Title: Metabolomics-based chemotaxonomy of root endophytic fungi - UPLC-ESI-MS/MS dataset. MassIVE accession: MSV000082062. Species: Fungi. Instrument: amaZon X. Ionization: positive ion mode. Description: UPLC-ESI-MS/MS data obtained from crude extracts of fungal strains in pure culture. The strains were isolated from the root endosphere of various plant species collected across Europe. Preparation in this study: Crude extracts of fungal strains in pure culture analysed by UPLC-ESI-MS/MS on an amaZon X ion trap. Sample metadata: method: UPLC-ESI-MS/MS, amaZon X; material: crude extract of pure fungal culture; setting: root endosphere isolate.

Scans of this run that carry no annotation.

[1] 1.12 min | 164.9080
117.0704 | 100.0
135.1132 | 15.8
141.9279 | 15.5
144.9201 | 42.7
145.8346 | 23.3
147.1678 | 14.1
153.1471 | 57.8
163.0220 | 27.8

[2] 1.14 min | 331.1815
147.1037 | 2.8
149.1240 | 2.3
151.1495 | 2.1
163.1784 | 3.2
169.1967 | 1.8
187.0894 | 4.9
189.1301 | 5.7
191.0877 | 5.3
199.1342 | 2.1
203.1615 | 3.6
219.0669 | 4.3
223.0881 | 3.2
234.9918 | 1.8
237.1382 | 3.3
253.1499 | 2.5
255.0896 | 3.8
256.9735 | 2.3
267.1895 | 2.3
269.0248 | 3.6
273.0461 | 2.8
273.2309 | 2.0
277.1926 | 3.6
293.0939 | 4.8
294.1472 | 4.0
295.1445 | 17.9
296.1465 | 2.5
297.1386 | 2.7
302.2236 | 2.7
304.0776 | 2.2
309.0185 | 2.6
311.1420 | 22.4
312.1111 | 16.9
313.2353 | 100.0
314.1193 | 9.0
328.2057 | 2.2
329.0698 | 2.3

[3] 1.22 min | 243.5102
113.1155 | 11.2
138.0339 | 10.2
142.9280 | 10.6
148.0796 | 10.9
166.1780 | 12.3
171.0398 | 28.7
179.1064 | 12.6
186.1614 | 43.1
186.9911 | 9.4
194.9346 | 10.6
197.9594 | 9.4
199.9537 | 25.6
214.2200 | 29.3
223.9373 | 30.2
224.2367 | 34.4
225.1048 | 100.0

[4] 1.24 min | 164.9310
116.9997 | 90.7
145.1345 | 100.0
145.8505 | 57.5
153.1467 | 62.9

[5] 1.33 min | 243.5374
114.0754 | 22.9
132.0838 | 21.4
142.0213 | 20.9
144.0843 | 24.5
166.9609 | 21.2
185.8369 | 27.3
186.2281 | 20.0
200.8523 | 29.9
201.9230 | 26.6
212.0529 | 32.8
213.9057 | 40.0
215.2356 | 27.2
218.9282 | 22.0
220.9547 | 23.9
224.0966 | 100.0
225.1563 | 63.0
226.0918 | 38.5
239.9906 | 23.6

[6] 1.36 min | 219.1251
111.0531 | 42.4
112.9800 | 26.7
115.0529 | 46.5
159.0485 | 54.2
161.0794 | 36.5
171.0362 | 78.3
183.2316 | 29.0
191.0534 | 35.1
199.0535 | 100.0
199.9556 | 29.3
201.0549 | 24.8
207.0032 | 29.7
217.2096 | 26.2

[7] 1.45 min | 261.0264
129.1198 | 13.0
136.0482 | 93.5
144.1489 | 21.5
147.1568 | 68.8
148.0375 | 19.1
148.9896 | 33.4
154.9726 | 21.6
165.0842 | 11.7
173.0292 | 20.8
177.8032 | 20.8
199.9442 | 14.7
201.0264 | 19.5
203.0817 | 27.2
203.2584 | 11.4
204.8045 | 24.7
210.0215 | 13.2
213.0788 | 13.8
214.1086 | 46.7
215.0613 | 23.5
215.9962 | 15.2
216.9142 | 13.3
218.9658 | 13.5
219.2739 | 23.0
219.9904 | 12.2
223.0475 | 64.1
223.8968 | 31.1
227.0531 | 12.0
229.0219 | 12.6
233.1214 | 83.7
235.9595 | 13.0
241.0483 | 48.4
241.2412 | 16.1
242.0456 | 100.0
243.0921 | 60.0
250.0219 | 22.6
253.8343 | 13.3

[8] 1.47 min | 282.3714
107.1055 | 12.5
109.0915 | 6.5
111.0848 | 9.7
121.1127 | 15.6
125.0307 | 7.1
132.0841 | 5.4
133.0237 | 7.9
135.1405 | 5.2
137.0291 | 8.7
147.0331 | 8.7
149.1224 | 5.8
163.1694 | 14.4
165.1968 | 18.0
167.0853 | 12.2
177.1287 | 8.1
191.1450 | 10.5
197.2242 | 6.0
198.1759 | 11.3
205.1379 | 9.0
208.9597 | 5.4
220.9292 | 5.2
221.1712 | 6.2
236.0066 | 14.1
241.2130 | 5.6
242.2115 | 5.7
245.1535 | 12.2
247.2178 | 97.7
248.2112 | 6.9
254.1398 | 5.9
263.0943 | 19.3
263.2876 | 7.6
264.1235 | 72.0
265.2278 | 100.0
266.1145 | 12.0
268.9593 | 8.3
269.9004 | 8.1

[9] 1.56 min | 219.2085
109.1383 | 31.8
125.1082 | 44.1
141.0642 | 46.8
147.1152 | 26.4
160.9593 | 35.6
170.9261 | 100.0
172.9091 | 27.8
183.0737 | 81.7
190.8832 | 28.1
199.0625 | 60.5
200.0910 | 28.8
202.1878 | 55.9
203.1156 | 45.6
204.0529 | 33.3
216.9315 | 33.1

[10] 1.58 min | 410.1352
162.1094 | 25.0
190.0553 | 46.6
191.0335 | 5.9
193.9635 | 10.4
213.0650 | 10.5
223.0487 | 7.2
263.9641 | 6.8
276.0169 | 8.1
283.1859 | 100.0
284.2171 | 19.2
288.9596 | 20.8
296.0356 | 6.8
317.0417 | 5.2
334.1773 | 6.2
335.9170 | 6.6
346.1689 | 10.5
346.9338 | 14.4
348.2231 | 6.6
349.1207 | 6.3
351.0459 | 5.1
362.1243 | 14.4
363.2574 | 6.3
364.0890 | 5.5
364.4023 | 11.1
365.0127 | 5.0
365.3961 | 5.0
365.8874 | 5.6
373.2528 | 11.0
373.8217 | 10.5
378.9175 | 4.9
388.8582 | 6.7
390.1713 | 14.8
390.8513 | 10.9
391.2251 | 8.3
392.0613 | 13.0
392.2975 | 9.8

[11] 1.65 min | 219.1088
116.0017 | 30.1
121.1458 | 35.8
140.9279 | 27.5
159.0551 | 77.2
171.0017 | 34.3
172.9586 | 31.5
191.0255 | 32.3
192.0536 | 37.8
196.8342 | 42.8
197.9593 | 33.5
198.9277 | 100.0
201.0890 | 48.8
208.8350 | 32.8

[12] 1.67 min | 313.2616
107.1128 | 30.7
109.1118 | 89.4
123.0770 | 51.9
125.1213 | 21.6
135.0101 | 23.1
147.0730 | 44.7
149.0149 | 24.4
161.1348 | 31.1
180.9797 | 21.6
183.1595 | 27.8
195.0563 | 50.8
199.0444 | 25.5
200.1475 | 22.5
201.1043 | 33.5
219.1043 | 36.0
221.0358 | 25.3
223.1708 | 20.9
230.8581 | 29.3
236.0142 | 31.6
237.2529 | 41.6
252.9779 | 77.5
255.0703 | 22.1
257.2028 | 49.3
263.1223 | 21.7
267.1749 | 31.3
270.1015 | 24.6
280.0482 | 26.3
289.7721 | 34.9
293.2027 | 53.2
293.8041 | 25.9
294.0651 | 63.1
294.9987 | 100.0
295.1688 | 36.5
296.0147 | 50.4
296.9025 | 25.3
298.7874 | 29.5

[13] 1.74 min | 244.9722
120.1368 | 84.0
121.0413 | 12.4
158.0850 | 10.3
163.9286 | 11.2
164.9606 | 13.0
173.0841 | 15.9
181.1706 | 20.3
183.9884 | 20.1
184.9939 | 14.4
186.1094 | 34.3
192.9908 | 13.4
198.0093 | 12.6
199.2036 | 35.3
201.8341 | 11.3
205.0533 | 10.6
207.0409 | 60.5
207.9967 | 19.1
214.0843 | 11.6
215.0958 | 38.8
217.1141 | 100.0
221.8483 | 49.5
223.2093 | 15.7
225.0985 | 71.4
226.0509 | 67.1
227.1351 | 35.1
228.9465 | 13.0
232.9885 | 16.0
242.8027 | 16.3

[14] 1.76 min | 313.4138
109.0866 | 66.2
112.9873 | 25.7
123.0633 | 24.2
137.1034 | 27.3
147.0217 | 20.9
151.1674 | 21.1
155.0237 | 30.4
165.1714 | 19.4
178.1158 | 18.3
201.1170 | 31.4
213.0567 | 36.5
218.9650 | 19.7
221.0535 | 25.9
233.0118 | 20.6
235.9953 | 50.9
239.0150 | 18.5
253.0295 | 53.2
253.9136 | 35.2
256.8859 | 29.0
257.2273 | 18.0
266.0222 | 18.2
267.0911 | 32.6
268.0185 | 20.2
269.1046 | 36.9
276.1634 | 34.1
277.2020 | 32.1
280.1636 | 24.5
283.2246 | 18.2
285.9280 | 43.4
288.7743 | 22.3
289.3558 | 19.2
289.7766 | 50.6
294.1038 | 100.0
295.1431 | 85.6
295.9912 | 40.8
296.1864 | 26.9

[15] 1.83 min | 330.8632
133.0958 | 5.3
159.0914 | 8.6
185.0591 | 6.5
187.1344 | 4.9
189.2034 | 11.5
191.1732 | 5.3
196.9847 | 5.6
201.0741 | 4.2
202.0862 | 5.0
215.0214 | 8.7
219.1169 | 9.4
221.0903 | 8.9
222.9654 | 6.3
237.1641 | 10.0
239.1517 | 8.3
251.9280 | 4.3
252.9608 | 8.1
254.1308 | 22.7
255.2319 | 8.7
271.0562 | 8.0
273.0729 | 10.8
275.1168 | 5.0
283.0396 | 5.9
285.1881 | 8.3
287.0418 | 6.4
295.1877 | 40.9
297.1169 | 4.6
306.8254 | 5.9
309.6621 | 5.1
311.1727 | 40.9
312.1422 | 16.7
312.2975 | 4.3
313.2236 | 100.0
314.0516 | 9.2
314.3483 | 4.4
316.0092 | 9.0

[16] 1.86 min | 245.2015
103.1073 | 19.0
120.0632 | 67.2
143.1356 | 29.3
144.9843 | 20.3
161.1056 | 16.9
168.9906 | 18.9
173.0765 | 22.3
182.8916 | 15.6
196.9905 | 23.1
198.2159 | 19.6
200.0948 | 35.1
201.8856 | 18.4
203.0799 | 12.2
207.0986 | 16.6
210.9592 | 12.7
215.1363 | 42.9
217.1053 | 100.0
221.8203 | 19.6
225.0906 | 75.6
226.1685 | 44.4
226.9937 | 51.3
227.1553 | 13.3
228.9644 | 19.6
232.1476 | 17.2
234.9748 | 18.2
241.8030 | 12.2

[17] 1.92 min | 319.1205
151.0594 | 4.8
155.9510 | 3.2
181.0144 | 3.7
199.9290 | 3.0
205.0592 | 3.1
211.0627 | 12.8
217.0648 | 3.2
218.9966 | 31.2
219.1610 | 7.1
221.0515 | 2.8
231.0000 | 12.9
233.0531 | 3.3
239.9984 | 2.8
241.0693 | 3.9
242.9884 | 3.0
246.0401 | 4.0
247.0178 | 5.2
249.0590 | 7.4
251.0528 | 2.8
254.1380 | 3.1
257.1766 | 5.6
263.9457 | 3.3
264.9984 | 5.2
266.9243 | 4.6
281.2455 | 3.0
283.0966 | 35.7
284.1041 | 3.7
289.9089 | 3.1
299.0471 | 31.3
299.3141 | 8.0
300.0999 | 20.3
301.0929 | 100.0
302.0467 | 15.0
303.9838 | 4.9
304.9532 | 3.0
315.6741 | 3.0

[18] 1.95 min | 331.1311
155.0668 | 5.8
174.9458 | 3.8
189.1942 | 9.8
191.1542 | 5.2
201.1423 | 3.8
203.1812 | 7.0
219.0203 | 6.0
219.2692 | 7.6
224.9918 | 3.8
231.0584 | 4.2
234.0011 | 4.3
236.0624 | 5.8
237.1073 | 7.9
241.1375 | 5.9
251.8977 | 3.7
254.0765 | 20.9
255.1359 | 19.2
267.1189 | 5.0
269.8652 | 4.2
270.0980 | 3.6
277.0457 | 4.0
282.9389 | 6.2
284.1981 | 5.1
285.0770 | 8.8
289.1825 | 4.3
292.9165 | 3.9
293.2608 | 3.7
295.1713 | 28.6
296.0868 | 4.1
299.1269 | 5.7
308.2174 | 4.0
311.2399 | 38.6
312.2128 | 14.7
313.2486 | 100.0
314.1462 | 4.8
314.9265 | 3.9

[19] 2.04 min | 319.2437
151.1295 | 4.5
187.0904 | 8.5
211.0261 | 15.2
219.0461 | 70.7
231.0506 | 8.8
232.9942 | 7.5
237.9536 | 4.8
241.0034 | 8.1
241.7884 | 4.3
242.0052 | 8.0
246.1154 | 4.9
249.0985 | 9.1
249.8581 | 7.0
254.0815 | 4.6
255.0421 | 4.6
258.0610 | 7.3
265.0699 | 7.2
266.9965 | 9.1
273.1659 | 7.2
274.9974 | 5.8
281.0376 | 4.4
281.8549 | 9.0
282.0259 | 5.4
283.1131 | 39.3
284.2104 | 9.2
289.3352 | 5.2
295.8396 | 4.9
298.0256 | 5.9
299.2000 | 31.4
300.0013 | 16.6
300.2711 | 17.1
301.0892 | 100.0
302.0821 | 12.5
315.1157 | 4.3
315.8610 | 9.4
316.9742 | 6.7

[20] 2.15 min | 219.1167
117.1475 | 58.9
135.0218 | 45.2
140.9520 | 71.9
163.1240 | 49.4
170.8239 | 48.2
172.9494 | 100.0
175.8676 | 43.7
176.8532 | 84.3
180.8614 | 74.6
191.0237 | 81.0
191.8040 | 52.6
194.7717 | 47.6
200.7962 | 83.3
203.0152 | 44.5
205.7795 | 49.0

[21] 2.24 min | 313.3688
109.1227 | 56.2
123.0772 | 24.1
137.0574 | 20.0
146.0843 | 29.5
159.1682 | 22.1
161.0993 | 26.8
176.9906 | 21.0
212.0212 | 36.9
215.1444 | 20.7
219.9810 | 21.9
221.0160 | 38.6
233.8664 | 20.2
237.0079 | 21.4
238.9570 | 24.7
240.9223 | 29.7
250.9875 | 27.0
252.0155 | 20.9
257.3105 | 67.5
266.0806 | 24.5
274.9891 | 23.2
277.0255 | 22.4
286.2408 | 23.3
291.3029 | 59.4
291.7570 | 21.5
294.1339 | 62.1
295.1463 | 100.0
295.3542 | 25.8
296.1008 | 94.4
297.7092 | 24.4

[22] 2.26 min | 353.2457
123.9593 | 3.1
163.9317 | 2.3
165.0205 | 2.9
179.0840 | 3.0
191.0889 | 2.2
199.0440 | 2.8
219.0465 | 20.0
220.1234 | 3.9
237.9301 | 2.5
240.0491 | 3.6
260.0359 | 2.4
275.1177 | 2.2
276.9775 | 2.2
281.9946 | 2.4
285.8850 | 2.4
291.3075 | 2.6
292.0865 | 5.7
307.0964 | 100.0
308.0978 | 8.5
309.1061 | 3.0
311.0131 | 2.3
316.0091 | 3.5
322.0449 | 4.7
327.1700 | 3.5
330.8014 | 4.3
333.1560 | 2.8
334.0903 | 18.6
335.1274 | 6.7
335.9287 | 3.8
336.1897 | 2.9
337.0419 | 7.3
338.8346 | 4.2
340.7405 | 3.0

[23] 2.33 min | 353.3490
163.0739 | 4.9
191.0052 | 3.0
199.1468 | 2.6
219.0280 | 17.3
233.0163 | 4.7
260.8398 | 2.9
266.1190 | 5.8
279.8006 | 4.2
287.1156 | 2.5
298.0613 | 2.6
306.0298 | 4.9
307.0879 | 100.0
308.0950 | 13.9
309.1654 | 3.2
311.0222 | 2.6
312.1750 | 6.8
320.9906 | 3.2
322.0226 | 3.4
322.9278 | 2.6
325.1225 | 4.8
325.3992 | 2.8
330.7652 | 3.5
331.8951 | 6.1
334.0365 | 18.9
335.1647 | 4.7
336.1519 | 6.5
339.0217 | 3.9
343.0866 | 2.5
344.6508 | 3.6
345.7180 | 3.7
346.4288 | 6.6
351.2394 | 2.8

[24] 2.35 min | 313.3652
109.0887 | 44.0
115.9281 | 13.1
123.1046 | 23.5
125.1144 | 25.8
133.0544 | 18.2
149.1059 | 23.5
151.0386 | 16.3
165.1727 | 17.0
177.0845 | 24.7
192.0755 | 12.8
196.0049 | 30.2
201.0345 | 14.1
211.1113 | 32.5
212.0811 | 17.5
238.2645 | 19.0
249.1139 | 18.3
253.0066 | 13.7
254.1333 | 15.9
257.2167 | 65.0
266.2675 | 20.6
271.1154 | 14.2
272.0801 | 16.7
276.2165 | 21.4
277.1174 | 26.4
282.0647 | 20.9
287.7717 | 13.2
292.8442 | 15.1
294.1416 | 55.4
295.1754 | 100.0
296.1191 | 37.5
296.2867 | 26.1
299.0695 | 12.8

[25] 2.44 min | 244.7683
120.0841 | 99.6
123.0839 | 38.0
142.9601 | 36.9
161.1070 | 31.3
164.9888 | 29.0
166.9393 | 25.8
178.9914 | 46.9
183.1468 | 25.1
184.9261 | 72.4
197.0533 | 28.8
199.1143 | 22.2
199.9042 | 20.2
201.1418 | 44.8
206.9593 | 32.2
207.8035 | 26.4
208.9593 | 45.5
215.0870 | 100.0
216.0217 | 25.1
217.0730 | 53.9
221.8680 | 48.6
223.0772 | 41.2
225.0762 | 57.0
226.0729 | 82.0
227.1081 | 59.8
228.8400 | 39.5
242.7718 | 29.9

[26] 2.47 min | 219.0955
120.0310 | 29.4
133.0787 | 58.3
157.9661 | 30.4
159.1765 | 73.9
171.0540 | 33.6
171.9719 | 52.9
183.2093 | 36.6
191.0478 | 90.0
196.8696 | 56.5
198.9612 | 73.8
199.9147 | 89.3
200.9495 | 57.4
207.9961 | 57.5
209.9545 | 100.0

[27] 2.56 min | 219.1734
129.9281 | 48.1
133.0524 | 62.1
135.0964 | 41.1
170.9489 | 54.6
175.0529 | 41.4
178.0537 | 49.6
182.1156 | 52.7
189.0437 | 40.1
191.0534 | 35.7
198.8993 | 47.0
201.0712 | 100.0
202.9279 | 35.8
211.0533 | 34.6
213.9294 | 45.4

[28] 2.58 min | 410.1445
162.0544 | 11.3
190.0717 | 46.6
191.0688 | 5.0
213.0736 | 18.7
225.1472 | 6.3
277.0450 | 8.2
283.1668 | 100.0
284.1739 | 15.5
288.0480 | 8.1
289.1830 | 10.6
325.9218 | 5.0
336.1735 | 5.1
337.0992 | 5.1
345.1031 | 5.7
346.1196 | 6.1
347.1172 | 9.1
362.8746 | 8.3
363.3365 | 6.8
364.1961 | 9.8
365.1178 | 7.5
367.9349 | 4.9
372.9247 | 9.2
375.0673 | 7.9
379.1371 | 10.3
381.9594 | 5.7
386.8795 | 9.4
390.0851 | 15.7
390.4010 | 7.0
390.8876 | 15.5
391.1983 | 20.6
392.0326 | 11.1
392.2708 | 6.0
392.9926 | 10.6
393.2324 | 5.7
397.1886 | 5.6
400.8921 | 5.1

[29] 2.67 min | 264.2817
132.0739 | 3.6
140.0312 | 6.5
150.0715 | 3.4
160.0224 | 4.0
161.0838 | 3.2
162.0241 | 5.0
163.1111 | 4.7
173.0254 | 3.6
176.0449 | 23.5
177.1048 | 6.8
178.0515 | 16.3
178.9582 | 3.4
188.0616 | 4.4
188.9949 | 4.0
190.0623 | 100.0
191.1976 | 6.6
203.0061 | 8.5
206.1205 | 8.4
207.0241 | 6.1
208.0939 | 5.1
214.0508 | 4.0
216.1427 | 8.7
217.1158 | 5.1
218.0793 | 24.6
219.0073 | 12.0
219.9663 | 5.2
227.0681 | 4.5
228.0737 | 7.0
228.9424 | 6.7
234.0595 | 22.3
235.0584 | 14.2
236.0294 | 7.4
244.1781 | 5.1
245.1798 | 19.9
246.0967 | 39.4
247.2004 | 3.9

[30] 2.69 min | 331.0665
147.0883 | 7.4
187.1635 | 6.7
189.1502 | 4.2
191.2264 | 8.9
198.9329 | 4.7
211.1355 | 5.3
213.1315 | 4.7
217.0636 | 4.0
219.0697 | 9.9
221.0633 | 7.1
222.2406 | 4.2
223.0946 | 11.7
227.1359 | 4.7
229.9948 | 5.7
235.0846 | 4.0
236.9641 | 9.1
239.1282 | 4.3
243.0213 | 4.6
252.1801 | 4.2
253.1154 | 11.6
255.1301 | 12.3
258.0927 | 7.0
269.0876 | 7.5
271.1870 | 4.3
277.2012 | 5.4
283.0092 | 5.6
285.0707 | 7.6
293.9904 | 5.5
295.1819 | 30.9
301.9509 | 10.8
308.9790 | 4.3
311.1317 | 22.9
312.1729 | 27.1
313.2000 | 100.0
314.2148 | 8.0
320.1330 | 5.8

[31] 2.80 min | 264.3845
116.1582 | 4.9
140.1252 | 7.5
159.9933 | 5.2
162.1251 | 4.1
164.0752 | 6.4
173.0938 | 4.1
176.0395 | 31.2
177.0164 | 4.7
178.0950 | 29.2
180.1411 | 4.3
181.2004 | 6.0
189.0852 | 6.1
190.0544 | 100.0
191.0913 | 5.5
193.0265 | 5.1
203.0943 | 11.5
204.0204 | 5.0
216.1292 | 11.8
216.9621 | 4.6
218.0137 | 30.7
218.2506 | 4.8
219.0840 | 6.7
221.8033 | 5.0
227.0531 | 8.5
228.0194 | 10.5
228.9998 | 4.4
234.0891 | 22.9
235.0481 | 18.0
236.0559 | 6.3
241.8276 | 5.9
244.1427 | 8.1
244.9974 | 18.6
245.1464 | 8.5
246.0723 | 50.8
247.0656 | 7.2
253.9018 | 7.0

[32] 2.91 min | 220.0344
133.0720 | 35.5
135.1056 | 38.1
146.9594 | 36.3
159.1661 | 45.0
161.0671 | 100.0
172.9906 | 53.6
175.1467 | 37.0
176.9706 | 38.2
188.0530 | 34.0
191.0143 | 46.6
200.0675 | 33.7
201.0529 | 48.4
202.0988 | 71.4

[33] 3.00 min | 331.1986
131.0115 | 4.3
189.1120 | 5.3
190.1302 | 4.5
219.0818 | 9.8
219.2580 | 6.3
223.1203 | 6.1
235.0926 | 5.5
237.0321 | 10.4
237.9613 | 5.8
240.0658 | 7.9
241.1395 | 7.2
253.1935 | 4.3
257.0341 | 7.6
266.0353 | 4.4
268.1596 | 4.5
270.9857 | 5.2
272.0616 | 5.8
273.1352 | 4.7
274.8968 | 4.8
277.1449 | 9.7
285.1302 | 5.5
287.1173 | 5.5
288.9321 | 5.7
293.1238 | 7.8
294.2428 | 16.8
295.1326 | 30.1
296.1234 | 4.4
301.7960 | 4.5
307.2148 | 4.3
311.2283 | 17.9
312.1141 | 22.3
313.2328 | 100.0
313.9354 | 6.5
314.1837 | 7.2
316.9285 | 4.4
328.9653 | 5.3

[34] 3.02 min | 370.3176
229.1178 | 9.3
235.9946 | 78.5
236.9178 | 10.5
242.1402 | 6.7
254.0796 | 9.2
255.3135 | 16.2
255.9144 | 8.2
257.2163 | 8.4
257.7221 | 11.0
258.0123 | 7.2
258.2880 | 9.7
268.0651 | 13.5
271.0508 | 7.1
271.9841 | 14.4
296.7111 | 6.9
307.1083 | 100.0
308.1126 | 10.7
309.0172 | 7.5
313.6779 | 7.1
320.2374 | 9.9
322.1787 | 7.2
323.1160 | 7.5
326.0735 | 14.4
332.9373 | 12.6
335.0503 | 7.1
339.9183 | 7.0
341.9464 | 9.8
342.2671 | 7.3
346.2241 | 7.4
350.9416 | 25.5
351.2692 | 9.7
352.0811 | 13.6
353.1165 | 14.0
356.0898 | 7.5
362.0534 | 7.8
364.8201 | 8.1

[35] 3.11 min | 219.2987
120.0531 | 20.5
154.9923 | 21.0
160.0564 | 18.8
161.1905 | 17.5
172.9315 | 37.0
190.9914 | 100.0
192.0218 | 30.6
199.0825 | 20.8
200.0044 | 18.2
200.8811 | 26.7

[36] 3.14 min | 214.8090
100.0437 | 8.8
121.1505 | 19.7
125.0527 | 6.8
130.0529 | 6.7
158.1153 | 8.1
168.1461 | 6.0
177.1403 | 58.8
178.0485 | 11.6
184.7744 | 7.0
185.2217 | 9.1
195.1022 | 100.0
195.2354 | 19.0
197.9011 | 5.8

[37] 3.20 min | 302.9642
169.9585 | 1.4
173.9906 | 1.8
174.8656 | 1.4
185.0996 | 1.6
189.0723 | 3.0
195.1359 | 4.1
201.1320 | 2.3
202.9969 | 2.1
208.9253 | 2.5
217.0677 | 2.1
226.9551 | 1.8
227.2251 | 2.5
228.1705 | 1.5
229.0143 | 2.5
239.0823 | 1.5
241.0168 | 2.5
242.9015 | 2.1
254.8355 | 1.5
257.0747 | 9.9
260.9348 | 1.8
263.1705 | 1.6
265.0778 | 12.4
267.1315 | 2.6
271.1761 | 1.6
272.0909 | 17.3
273.1423 | 3.8
275.0798 | 1.7
278.8415 | 3.0
280.1390 | 2.4
280.8767 | 4.0
281.8482 | 2.3
283.0925 | 85.6
284.0917 | 21.0
285.1082 | 100.0
286.0273 | 4.7
293.9594 | 1.6

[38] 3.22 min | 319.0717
137.1101 | 5.7
167.9907 | 4.1
171.9904 | 4.7
187.0906 | 6.2
190.9852 | 5.0
201.0483 | 6.7
203.0740 | 9.5
218.0540 | 7.9
219.0147 | 100.0
220.0072 | 9.8
228.9756 | 4.0
231.0620 | 5.2
239.1288 | 10.0
239.9667 | 4.2
249.7426 | 6.5
250.9758 | 7.1
254.9666 | 4.5
257.0596 | 6.0
260.0691 | 12.0
261.1107 | 5.8
266.9940 | 8.2
272.0939 | 7.2
272.9653 | 4.8
273.2063 | 6.6
274.2064 | 4.2
275.1103 | 9.1
283.1090 | 31.5
291.1957 | 5.5
299.0512 | 21.8
299.3008 | 18.0
300.0575 | 32.0
301.0552 | 44.9
301.2236 | 12.8
301.9526 | 6.0
302.2006 | 6.4
315.7094 | 4.5

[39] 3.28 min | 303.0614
174.0218 | 3.5
178.9546 | 4.2
188.0843 | 4.0
195.9943 | 2.5
198.0531 | 3.0
203.0677 | 4.5
217.0052 | 4.9
243.0501 | 5.1
255.1661 | 4.1
256.9029 | 4.6
257.9798 | 3.0
259.8654 | 11.3
261.7950 | 3.0
265.0187 | 8.9
265.9881 | 2.3
266.1823 | 3.2
267.1363 | 2.0
269.0485 | 2.1
272.0569 | 18.3
275.0717 | 7.0
277.8931 | 3.7
278.7849 | 2.2
280.7841 | 9.5
283.0541 | 100.0
284.0558 | 25.3
285.0677 | 41.8
286.0586 | 5.5
287.3407 | 2.1
298.9268 | 2.2
299.2438 | 2.0

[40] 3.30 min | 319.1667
130.0202 | 4.1
165.0239 | 4.4
203.9694 | 4.7
205.0349 | 4.1
210.9281 | 4.8
217.0851 | 5.6
219.0371 | 100.0
220.0207 | 6.3
227.8062 | 5.8
231.0664 | 11.4
239.0908 | 5.0
246.9476 | 4.5
251.8727 | 5.5
256.0853 | 4.3
257.0285 | 4.5
258.8904 | 4.6
261.1348 | 7.6
264.1393 | 11.2
271.2017 | 6.6
272.0756 | 10.8
273.0146 | 6.1
275.1252 | 8.8
280.9677 | 4.1
282.1765 | 8.9
283.1244 | 28.7
289.1139 | 4.8
290.1516 | 4.3
290.9993 | 11.3
295.3324 | 4.5
296.0870 | 4.2
299.1510 | 25.3
300.0726 | 13.7
301.1199 | 34.3
302.1028 | 7.8
304.9279 | 5.1
317.3769 | 6.3
